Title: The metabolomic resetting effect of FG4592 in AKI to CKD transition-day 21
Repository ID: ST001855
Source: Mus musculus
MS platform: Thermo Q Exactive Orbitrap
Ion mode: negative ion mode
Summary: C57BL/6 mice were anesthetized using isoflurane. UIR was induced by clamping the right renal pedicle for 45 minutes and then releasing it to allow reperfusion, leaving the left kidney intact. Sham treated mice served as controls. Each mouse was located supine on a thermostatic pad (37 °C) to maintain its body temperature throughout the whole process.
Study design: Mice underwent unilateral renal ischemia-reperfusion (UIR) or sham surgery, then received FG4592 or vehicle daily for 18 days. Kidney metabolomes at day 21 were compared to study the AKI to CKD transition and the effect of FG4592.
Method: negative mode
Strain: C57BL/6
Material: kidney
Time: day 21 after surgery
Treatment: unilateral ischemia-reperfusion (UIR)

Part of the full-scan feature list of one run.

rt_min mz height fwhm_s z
11.39 333.023 1.0e5 5 -
11.39 188.056 3.6e4 38 -
11.39 172.039 2.5e4 29 -
11.39 141.066 2.5e4 17 -
11.39 141.054 2.4e4 13 -
11.40 338.089 1.9e5 4 1
11.40 321.099 8.8e4 5 -
11.40 248.080 8.1e4 7 -
11.40 541.164 6.0e4 3 -
11.40 125.899 5.6e4 5 -
11.40 311.070 4.8e4 4 -
11.40 393.030 3.1e4 4 -
11.40 427.077 2.8e4 3 -
11.43 323.223 8.4e4 10 -
11.44 125.899 5.8e4 6 -
11.44 232.924 2.4e4 4 -
11.44 307.192 2.4e4 6 -
11.45 235.101 3.9e5 4 1
11.45 449.151 6.2e4 3 -
11.45 438.217 3.4e4 12 -
11.45 174.076 2.4e4 10 -
11.45 149.009 2.4e4 17 -
11.45 447.136 1.1e5 5 1
11.45 355.101 3.3e4 3 -
11.46 292.105 3.4e5 4 1
11.46 142.923 2.0e5 3 -
11.46 581.241 4.2e4 6 -
11.46 436.201 3.2e4 9 -
11.47 177.077 7.7e4 4 -
11.47 299.105 5.0e4 3 -
11.47 295.104 2.8e4 9 -
11.48 397.058 4.1e4 5 -
11.48 299.259 2.8e4 4 -
11.48 343.995 2.7e4 24 -
11.48 392.031 2.5e4 2 -
11.49 598.248 1.6e5 3 2
11.49 475.035 3.1e4 9 -
11.49 176.010 2.9e4 14 -
11.49 311.223 2.4e4 6 -
11.50 134.046 6.3e5 10 -
11.50 130.050 2.6e5 161 -
11.50 353.234 1.7e5 9 1
11.50 282.099 5.1e4 5 -
11.50 149.987 3.8e4 11 -
11.50 416.230 3.6e4 9 -
11.50 100.039 2.6e4 9 -
11.51 150.000 4.0e4 10 -
11.51 439.105 3.2e4 3 -
11.51 146.081 2.8e4 11 -
11.52 238.072 3.4e4 5 -
11.52 223.045 3.2e4 13 -
11.52 116.024 2.6e4 5 -
11.53 367.216 4.8e5 5 1
11.53 137.965 2.9e4 9 -
11.53 352.979 9.0e4 3 -
11.53 564.331 2.6e4 7 -
11.54 269.046 5.0e5 3 1
11.54 239.067 2.8e4 7 -
11.54 174.022 2.5e4 5 -
11.54 183.102 2.4e4 9 -
11.54 316.948 2.8e4 5 -
11.54 705.298 2.8e4 6 -
11.54 242.078 2.5e4 11 -
11.55 136.998 4.3e5 8 -
11.56 115.919 5.0e5 70 -
11.56 385.224 1.6e5 4 1
11.56 165.055 1.6e5 5 -
11.56 344.154 1.2e5 3 -
11.56 283.102 3.3e4 9 -
11.56 185.117 2.4e4 8 -
11.56 166.015 3.2e4 9 -
11.57 185.010 4.6e4 8 -
11.57 249.150 2.8e4 23 -
11.58 132.922 1.8e5 79 -
11.58 143.053 4.1e4 55 -
11.58 150.000 4.1e4 7 -
11.58 153.066 3.0e4 32 -
11.58 347.011 2.8e4 10 -
11.58 206.897 2.6e4 2 -
11.58 145.998 2.5e4 8 -
11.58 116.932 2.5e4 2 -
11.58 134.046 6.2e5 4 -
11.58 125.899 6.1e4 10 -
11.58 564.331 2.6e4 2 -
11.59 134.888 4.5e4 12 -
11.59 250.018 3.0e4 28 -
11.59 124.050 2.4e4 12 -
11.60 149.987 4.0e4 14 -
11.60 286.938 2.5e4 10 -
11.60 115.919 5.3e5 4 -
11.60 235.101 3.3e5 4 1
11.60 333.208 4.3e4 11 -
11.60 179.045 2.7e4 8 -
11.60 188.092 2.4e4 9 -
11.61 118.049 3.4e5 41 -
11.61 162.981 3.1e4 13 -
11.61 194.066 2.8e4 8 -
11.62 368.093 2.8e4 10 -
11.62 163.003 2.7e4 9 -
11.62 157.013 2.4e4 8 -
11.63 142.923 2.2e5 9 -
11.63 329.234 9.3e4 15 -
11.63 213.088 2.8e4 3 -
11.64 129.018 2.2e5 89 -
11.64 132.055 2.5e4 25 -
11.65 556.310 4.7e4 3 -
11.65 393.015 2.6e4 5 -
11.65 330.237 2.4e4 8 -
11.65 139.039 2.3e4 24 -
11.66 273.884 5.9e4 28 -
11.66 203.110 5.3e4 5 -
11.66 285.207 3.0e4 19 -
11.68 277.145 1.6e5 6 1
11.68 259.101 1.6e5 4 -
11.68 137.965 2.7e4 13 -
11.68 309.207 2.5e4 12 -
11.69 134.046 6.3e5 5 -
11.69 131.034 2.5e5 60 -
11.69 142.923 2.2e5 5 -
11.69 149.987 4.6e4 6 -
11.69 152.045 3.3e4 30 -
11.69 351.103 2.8e4 7 -
11.69 195.077 2.8e4 8 -
11.69 144.029 2.3e4 4 -
11.70 115.919 6.3e5 8 -
11.70 275.150 8.4e4 4 -
11.70 136.027 3.0e4 13 -
11.70 404.105 2.8e4 3 -
11.70 341.074 2.7e4 6 -
11.70 210.931 2.7e4 7 -
11.70 169.086 2.5e4 13 -
11.72 643.263 7.9e4 3 -
11.72 125.899 6.6e4 12 -
11.72 194.082 3.9e4 9 -
11.72 149.988 3.5e4 5 -
11.72 394.263 2.7e4 8 -
11.73 137.023 3.0e5 10 -
11.73 235.101 3.1e4 3 -
11.73 115.058 2.5e4 17 -
11.74 415.837 7.3e4 2 -
11.74 417.834 5.2e4 3 -
11.74 285.041 3.1e4 9 -
11.74 185.117 2.8e4 4 -
11.74 135.970 4.3e5 26 -
11.74 134.888 4.6e4 9 -
11.74 413.840 2.9e4 3 -
11.74 241.119 2.6e4 16 -
11.75 132.899 3.2e5 30 -
11.75 150.888 3.1e5 21 -
11.75 121.998 3.0e5 92 -
11.77 146.965 5.3e5 78 -
11.77 449.151 8.1e4 3 -
11.77 269.088 3.3e4 25 -
11.77 179.045 2.8e4 14 -
11.77 96.959 2.8e4 15 -
11.77 178.843 2.7e4 13 -
11.78 426.146 7.8e4 4 -
11.78 418.178 6.1e4 4 -
11.78 137.993 2.6e4 5 -
11.78 374.019 2.6e4 3 -
11.78 148.894 2.5e4 10 -
11.78 213.149 2.4e4 6 -
11.78 198.113 2.4e4 8 -
11.79 136.998 4.7e5 8 -
11.79 149.987 4.3e4 11 -
11.79 163.050 3.5e4 13 -
11.79 116.923 2.7e4 22 -
11.79 475.035 2.7e4 8 -
11.79 134.046 6.3e5 3 -
11.79 152.034 3.6e5 5 -
11.79 283.068 4.8e4 4 -
11.79 150.000 4.5e4 6 -
11.79 134.898 3.8e4 13 -
11.79 213.025 2.8e4 23 -
11.79 166.025 2.5e4 12 -
11.80 134.888 4.9e4 9 -
11.80 143.927 3.3e4 11 -
11.80 163.003 3.1e4 6 -
11.80 117.918 2.8e4 6 -
11.80 135.011 2.7e4 10 -
11.80 194.066 2.5e4 11 -
11.80 199.133 2.4e4 22 -
11.81 87.007 3.8e5 11 -
11.81 132.899 3.5e5 4 -
11.81 293.176 1.9e5 10 1
11.81 119.033 1.3e5 141 -
11.81 251.165 5.2e4 14 -
11.81 132.011 3.0e4 17 -
11.81 253.181 2.8e4 5 -
11.81 145.061 2.4e4 9 -
11.82 515.123 9.2e4 4 -
11.82 547.060 6.2e4 4 -
11.82 505.094 3.1e4 3 -
11.82 116.024 2.7e4 11 -
11.82 189.076 2.4e4 9 -
11.84 136.998 5.0e5 3 -
11.84 142.923 2.6e5 9 -
11.84 360.109 1.3e5 4 1
11.84 297.113 1.0e5 3 -
11.84 333.090 7.3e4 3 -
11.84 158.045 5.2e4 33 -
11.84 389.198 3.8e4 3 -
11.84 283.192 2.8e4 7 -
11.84 184.097 2.4e4 17 -
11.85 161.035 6.8e4 15 -
11.85 152.045 2.6e4 5 -
11.85 404.105 2.5e4 9 -
11.85 125.899 6.4e4 8 -
11.85 444.974 3.9e4 3 -
11.85 125.042 3.5e4 37 -
11.85 118.028 2.5e4 5 -
11.85 195.810 2.4e4 7 -
11.85 172.014 2.4e4 4 -
11.86 134.888 4.6e4 9 -
11.86 255.196 3.8e4 10 -
11.86 180.029 3.6e4 7 -
11.86 175.060 2.7e4 7 -
11.87 136.998 5.3e5 3 -
11.88 267.128 7.3e4 6 -
11.88 138.029 5.1e4 50 -
11.88 177.030 3.2e4 40 -
11.88 368.093 3.1e4 13 -
11.88 212.057 2.9e4 9 -
11.90 102.018 1.1e5 565 -
11.90 201.905 9.3e4 77 -
11.90 174.055 3.3e4 5 -
11.90 113.987 2.6e4 12 -
11.91 125.899 8.8e4 3 -
11.91 151.888 4.8e4 33 -
11.91 256.192 4.5e4 4 -
11.91 299.099 3.7e4 49 -
11.91 127.896 3.5e4 29 -
11.91 116.933 3.0e4 19 -
11.91 115.058 2.7e4 5 -
11.91 183.076 2.6e4 32 -
11.92 132.899 3.6e5 2 -
11.92 174.886 3.5e4 32 -
11.92 253.145 2.6e4 4 -
11.92 269.088 2.5e4 5 -
11.92 278.982 2.5e4 38 -
11.92 136.998 6.0e5 4 -
11.92 177.902 1.0e5 68 -
11.92 119.898 3.7e4 14 -
11.92 136.014 3.6e4 22 -
11.92 247.134 3.5e4 29 -
11.93 313.239 4.8e4 8 -
11.93 185.092 3.4e4 47 -
11.93 249.150 3.0e4 1 -
11.93 189.030 2.6e4 2 -
11.94 132.899 3.6e5 6 -
11.94 159.055 3.9e4 7 -
11.94 213.025 3.1e4 2 -
11.94 160.910 2.5e4 4 -
11.94 223.046 2.5e4 10 -
11.94 136.027 2.4e4 3 -
11.94 114.055 3.3e5 100 -
11.94 412.967 3.1e4 2 -
11.94 458.213 2.9e4 2 -
11.94 195.077 2.7e4 3 -
11.95 125.899 5.2e4 2 -
11.95 135.011 3.0e4 3 -
11.95 122.035 2.7e4 18 -
11.95 533.005 2.6e4 3 -
11.95 343.995 2.6e4 11 -
11.95 438.217 2.4e4 3 -
11.95 176.034 3.2e4 7 -
11.95 157.013 3.0e4 5 -
11.95 134.023 2.9e4 7 -
11.96 87.007 3.4e5 9 -
11.96 168.029 3.0e4 12 -
11.97 152.001 3.0e4 3 -
11.97 141.066 2.7e4 4 -
11.98 131.034 2.3e5 117 -
11.98 125.899 6.9e4 5 -
11.98 418.178 6.8e4 5 -
11.98 239.165 5.1e4 8 -
11.98 184.915 2.9e4 11 -
11.98 295.104 2.9e4 27 -
11.98 164.045 2.6e4 9 -
11.98 143.927 2.5e4 5 -
11.99 237.116 2.9e5 4 1
11.99 316.890 8.2e4 63 -
11.99 542.338 4.0e4 23 -
11.99 227.165 3.8e4 52 -
11.99 294.208 3.6e4 2 -
11.99 116.933 3.4e4 12 -
11.99 213.087 2.7e4 20 -
11.99 188.056 2.7e4 6 -
11.99 183.076 2.7e4 7 -
12.00 277.145 2.3e5 4 1
12.00 427.220 3.4e4 4 -
12.00 163.014 3.1e4 54 -
12.00 315.894 3.0e4 5 -
12.00 152.045 2.9e4 14 -
12.00 176.010 2.6e4 8 -
12.00 140.009 2.6e4 18 -
12.00 188.092 2.6e4 13 -
12.00 747.566 2.6e4 4 -
12.00 149.009 2.5e4 13 -
12.00 325.018 2.5e4 20 -
12.01 124.050 2.9e4 15 -
12.01 146.081 2.9e4 39 -
12.01 851.564 2.6e4 4 -
12.02 151.025 2.9e5 119 -
12.02 363.214 2.0e5 4 -
12.02 336.195 1.8e5 4 -
12.02 346.224 1.6e5 4 -
12.02 270.208 1.1e5 3 -
12.02 125.899 6.4e4 5 -
12.02 338.192 6.2e4 3 -
12.02 269.094 6.0e4 3 -
12.02 85.028 3.1e4 7 -
12.02 198.076 2.8e4 9 -
12.02 152.070 2.6e4 5 -
12.02 307.192 2.6e4 10 -
12.02 212.057 2.4e4 10 -
12.02 100.039 2.4e4 17 -
12.04 136.998 5.9e5 7 -
12.04 142.923 3.1e5 17 -
12.04 381.232 8.7e4 6 -
12.04 116.923 2.8e4 9 -
12.04 94.028 2.5e4 4 -
12.04 379.235 2.4e4 13 -
12.05 232.924 2.7e4 7 -
12.05 335.223 2.5e4 8 -
12.06 345.087 2.7e4 4 -
12.06 157.013 2.4e4 18 -
12.07 285.207 5.2e4 22 -
12.07 529.314 3.4e4 8 -
12.07 154.024 3.0e4 13 -
12.09 316.936 3.5e4 3 -
12.09 314.939 3.4e4 3 -
12.09 544.103 2.7e4 6 -
12.09 224.803 2.6e4 3 -
12.09 153.066 2.6e4 12 -
12.09 132.866 2.9e5 9 -
12.09 299.159 1.3e5 4 -
12.09 336.985 1.2e5 4 -
12.09 514.112 1.2e5 4 -
12.09 477.182 8.8e4 2 -
12.09 136.862 8.5e4 9 -
12.09 127.002 3.5e4 23 -
12.09 163.907 3.2e4 7 -
12.09 136.027 2.4e4 5 -
12.10 391.213 2.0e5 4 1
12.10 335.153 1.6e5 3 2
12.10 671.313 1.6e5 3 1
12.10 167.045 3.9e4 23 -
12.10 791.335 3.3e4 4 -
12.10 229.144 2.4e4 4 -
12.11 253.093 8.6e4 172 -
12.11 119.024 4.8e4 14 -
12.11 132.055 2.8e4 7 -
12.11 393.017 2.5e4 7 -
12.11 313.239 2.4e4 6 -
12.11 213.025 2.4e4 9 -
12.12 118.049 3.8e5 23 -
12.12 120.895 8.0e4 78 -
12.12 279.160 4.5e4 3 -
12.12 747.564 3.4e4 3 -
12.12 374.019 2.8e4 11 -
12.12 474.039 2.5e4 7 -
12.13 116.034 2.5e5 118 -
12.13 288.986 1.6e5 4 -
12.13 311.223 4.3e4 21 -
12.13 172.060 4.1e4 12 -
12.13 337.239 3.1e4 5 -
12.13 179.045 2.8e4 14 -
12.13 172.039 2.6e4 23 -
12.13 185.962 2.5e4 5 -
12.13 208.082 2.4e4 3 -
12.14 137.023 3.2e5 135 -
12.14 143.034 9.7e4 452 -
12.14 125.899 7.8e4 8 -
12.14 166.025 2.5e4 6 -
12.14 208.054 2.4e4 19 -
12.14 177.055 2.4e4 6 -
12.14 149.009 2.4e4 3 -
12.15 136.998 6.1e5 4 -
12.15 132.899 4.3e5 9 -
12.15 87.007 3.1e5 99 -
12.15 152.885 1.3e5 73 -
12.15 171.830 8.0e4 67 -
12.15 181.025 2.6e4 10 -
12.15 187.050 2.5e4 7 -
12.15 261.117 1.7e5 4 -
12.15 192.102 4.7e4 7 -
12.15 124.998 3.7e4 33 -
12.15 529.314 3.2e4 13 -
12.15 181.062 3.2e4 21 -
12.15 337.089 2.9e4 34 -
12.15 94.028 2.5e4 4 -
12.15 419.211 2.4e4 6 -
12.17 202.071 2.4e4 7 -
12.18 96.959 1.3e5 5 -
12.19 124.050 3.8e4 6 -
12.19 116.933 3.2e4 6 -
12.20 132.899 4.0e5 4 -
12.20 590.250 3.3e5 4 2
12.20 331.978 1.8e5 5 -
